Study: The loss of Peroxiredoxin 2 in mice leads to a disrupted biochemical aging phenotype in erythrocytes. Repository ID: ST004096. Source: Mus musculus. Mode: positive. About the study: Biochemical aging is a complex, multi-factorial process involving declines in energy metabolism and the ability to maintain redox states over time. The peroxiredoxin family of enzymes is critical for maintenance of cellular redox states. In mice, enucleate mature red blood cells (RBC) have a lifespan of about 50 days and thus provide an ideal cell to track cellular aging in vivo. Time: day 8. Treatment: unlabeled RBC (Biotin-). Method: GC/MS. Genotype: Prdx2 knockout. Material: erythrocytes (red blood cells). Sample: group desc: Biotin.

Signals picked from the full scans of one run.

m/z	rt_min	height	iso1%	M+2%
131.9	17.65	7.2e4	-	-
249.0	17.65	1.1e5	-	-
161.1	17.65	7.7e4	-	-
355.2	17.66	1.7e5	-	-
96.5	17.67	1.2e5	-	-
146.2	17.67	9.8e4	-	-
357.1	17.67	7.4e4	-	-
415.2	17.69	8.4e4	-	-
251.0	17.69	8.4e4	-	-
355.0	17.69	1.8e5	-	-
343.4	17.69	1.1e5	28	29
266.6	17.70	1.0e5	-	-
325.4	17.70	9.4e4	-	-
97.1	17.70	8.1e4	-	-
132.6	17.70	1.3e5	-	-
162.7	17.71	8.7e4	-	-
269.1	17.71	8.0e4	26	-
249.0	17.71	9.1e4	-	-
295.1	17.71	7.6e4	-	-
131.2	17.72	1.0e5	-	-
280.2	17.72	1.6e5	-	-
340.0	17.72	9.4e4	-	-
55.1	17.72	8.0e4	-	-
356.3	17.73	7.8e4	-	-
265.1	17.74	1.6e5	-	-
190.4	17.74	1.6e5	-	-
253.0	17.74	1.3e5	24	-
429.0	17.74	1.6e5	-	-
189.1	17.75	7.1e4	-	-
280.6	17.75	2.9e5	-	-
194.1	17.75	8.3e4	-	-
148.1	17.76	1.4e5	-	-
206.1	17.76	3.4e5	-	-
279.4	17.76	1.0e5	-	-
190.3	17.77	1.5e5	-	-
96.7	17.77	9.0e4	-	-
149.2	17.77	8.7e4	-	-
78.1	17.77	8.0e4	-	-
72.4	17.78	3.3e5	-	-
265.1	17.79	1.5e5	-	-
103.0	17.80	8.2e4	-	-
253.1	17.80	7.3e4	-	-
85.1	17.80	7.2e4	-	-
279.8	17.80	7.1e4	-	-
249.2	17.81	7.5e4	-	-
204.4	17.81	1.4e5	-	-
203.9	17.81	8.9e4	-	-
326.0	17.82	7.8e4	-	-
95.5	17.82	7.9e4	-	-
340.1	17.82	7.7e4	-	-
146.5	17.83	2.2e5	-	-
148.1	17.83	1.2e5	-	-
328.1	17.83	1.1e5	-	-
197.1	17.83	7.9e4	-	-
210.1	17.84	9.9e4	-	-
430.2	17.84	1.1e5	-	-
195.1	17.85	8.2e4	-	-
269.0	17.85	7.5e4	-	-
253.2	17.85	7.4e4	-	-
267.1	17.85	2.3e5	-	-
205.3	17.85	1.5e5	-	-
118.3	17.85	7.0e4	-	-
328.1	17.86	8.4e4	-	-
71.9	17.86	8.6e4	-	-
176.9	17.87	1.1e5	-	-
339.1	17.88	8.6e4	-	-
415.2	17.89	8.1e4	-	-
135.1	17.89	1.5e5	-	-
268.1	17.89	7.7e4	-	-
279.6	17.90	8.0e4	-	-
430.0	17.90	7.7e4	-	-
132.5	17.90	9.8e4	-	-
269.1	17.90	9.2e4	-	-
117.1	17.91	7.1e4	-	-
399.2	17.92	8.0e4	-	-
327.3	17.92	9.0e4	-	-
72.5	17.93	3.6e5	-	-
194.1	17.93	7.6e4	-	-
249.0	17.94	1.1e5	-	-
131.0	17.94	7.8e4	-	-
96.0	17.94	2.7e5	-	-
119.2	17.94	7.5e4	-	-
146.2	17.95	9.8e4	-	-
251.1	17.95	8.8e4	-	-
206.3	17.96	2.9e5	-	-
266.6	17.96	1.2e5	-	-
134.0	17.96	9.0e4	-	-
279.3	17.96	9.0e4	-	-
220.9	17.97	1.3e5	-	-
428.9	17.97	1.2e5	-	-
96.4	17.99	1.2e5	-	-
430.1	17.99	8.0e4	-	-
328.4	17.99	7.3e4	-	-
210.1	17.99	1.3e5	-	-
145.8	17.99	7.4e4	-	-
197.0	18.00	7.0e4	-	-
280.3	18.01	1.3e5	-	-
204.9	18.01	1.2e5	-	-
357.2	18.02	7.7e4	-	-
268.1	18.03	7.9e4	-	-
